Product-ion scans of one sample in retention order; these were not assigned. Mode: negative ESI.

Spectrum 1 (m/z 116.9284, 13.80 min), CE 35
73.0292 (6), 99.9255 (100), 116.9282 (81)

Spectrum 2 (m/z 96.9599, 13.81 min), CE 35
78.9587 (19), 79.9570 (48), 96.9598 (100)

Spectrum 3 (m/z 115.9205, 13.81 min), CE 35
65.3437 (10), 66.4731 (9), 97.9310 (17), 99.9254 (100), 115.9204 (64)

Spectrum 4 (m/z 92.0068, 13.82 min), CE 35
70.9367 (100), 76.9876 (95), 78.9473 (92)

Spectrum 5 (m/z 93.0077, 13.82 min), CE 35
55.4673 (95), 55.8559 (84), 56.3599 (81), 58.2503 (93), 58.5479 (98), 61.6489 (78), 64.8831 (84), 72.7634 (88), 75.8447 (89), 82.0192 (100)

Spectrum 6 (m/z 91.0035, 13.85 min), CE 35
61.2858 (86), 61.3713 (100), 62.4641 (75), 63.0048 (79), 69.7966 (95), 71.6095 (84), 75.4639 (73)

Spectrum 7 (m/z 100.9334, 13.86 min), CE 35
53.0350 (83), 54.2271 (91), 56.5755 (82), 57.0343 (100), 57.8556 (71), 72.5559 (80), 76.6665 (76), 98.1751 (76), 100.9332 (100)

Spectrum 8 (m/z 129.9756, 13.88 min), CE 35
58.3444 (2), 61.9880 (100), 88.0400 (11), 128.4107 (2)

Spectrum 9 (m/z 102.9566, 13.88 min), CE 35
53.1112 (68), 57.0342 (100), 59.4783 (69), 66.1919 (61), 78.3482 (68), 87.8971 (65), 94.3840 (58)

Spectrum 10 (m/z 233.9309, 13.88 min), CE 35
57.0236 (16), 64.9896 (17), 77.0712 (17), 99.9453 (100), 101.9407 (69), 104.0714 (16), 118.0973 (18), 142.8857 (18), 143.0258 (23), 143.9353 (43), 145.9309 (20), 149.9573 (17), 149.9648 (18), 149.9734 (25), 149.9809 (33), 149.9894 (41), 149.9968 (32), 150.0043 (18), 200.8794 (19)

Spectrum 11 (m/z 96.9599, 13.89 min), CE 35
78.9587 (18), 79.9571 (45), 96.9598 (100)

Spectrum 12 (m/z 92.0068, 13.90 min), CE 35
50.4968 (87), 51.0737 (95), 51.8894 (89), 52.5122 (93), 55.6270 (93), 59.4507 (100), 80.7558 (97), 87.5771 (94)

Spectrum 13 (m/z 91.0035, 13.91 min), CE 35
50.5749 (88), 53.7945 (98), 66.6030 (86), 75.1321 (100), 75.1429 (94), 82.3189 (91)

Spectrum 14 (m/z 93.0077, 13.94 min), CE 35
50.5082 (86), 55.9688 (88), 57.3215 (92), 59.4910 (82), 66.4240 (97), 75.1524 (89), 78.4895 (100), 82.0016 (88), 82.6558 (89)

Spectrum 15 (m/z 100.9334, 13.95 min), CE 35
51.9255 (92), 57.0343 (100), 80.0768 (80), 81.1034 (85), 95.0092 (84)

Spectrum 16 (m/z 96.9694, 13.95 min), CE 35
78.9587 (34), 79.9570 (100)

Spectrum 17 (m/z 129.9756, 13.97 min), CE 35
61.9880 (100), 63.7930 (2), 88.0402 (8), 96.4211 (2)

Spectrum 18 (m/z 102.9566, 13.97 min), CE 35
69.8999 (94), 80.0971 (100), 84.0919 (86)

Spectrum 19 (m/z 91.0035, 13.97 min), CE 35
51.8913 (76), 54.5628 (77), 56.3333 (78), 60.1655 (75), 68.5505 (84), 69.3936 (100), 72.0507 (74), 75.3746 (79), 81.2310 (82), 83.0244 (83), 85.9062 (83), 87.7465 (82)

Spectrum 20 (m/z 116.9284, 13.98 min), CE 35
73.0292 (7), 99.9255 (100), 116.9282 (89)

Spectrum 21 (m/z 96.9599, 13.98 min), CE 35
78.9587 (18), 79.9570 (46), 96.9598 (100)

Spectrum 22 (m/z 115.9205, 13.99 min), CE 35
54.0772 (8), 60.0483 (10), 74.0244 (11), 97.9309 (14), 99.9254 (100), 115.9204 (59)

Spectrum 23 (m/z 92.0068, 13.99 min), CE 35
52.9255 (100), 58.5769 (96), 65.5690 (85), 79.5405 (83), 86.1168 (88)

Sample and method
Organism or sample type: Homo sapiens
Mass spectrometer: Thermo Fusion Tribrid Orbitrap
Material: colon biopsy
Clinical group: ulcerative colitis
Treatment: before FMT-AID
Sample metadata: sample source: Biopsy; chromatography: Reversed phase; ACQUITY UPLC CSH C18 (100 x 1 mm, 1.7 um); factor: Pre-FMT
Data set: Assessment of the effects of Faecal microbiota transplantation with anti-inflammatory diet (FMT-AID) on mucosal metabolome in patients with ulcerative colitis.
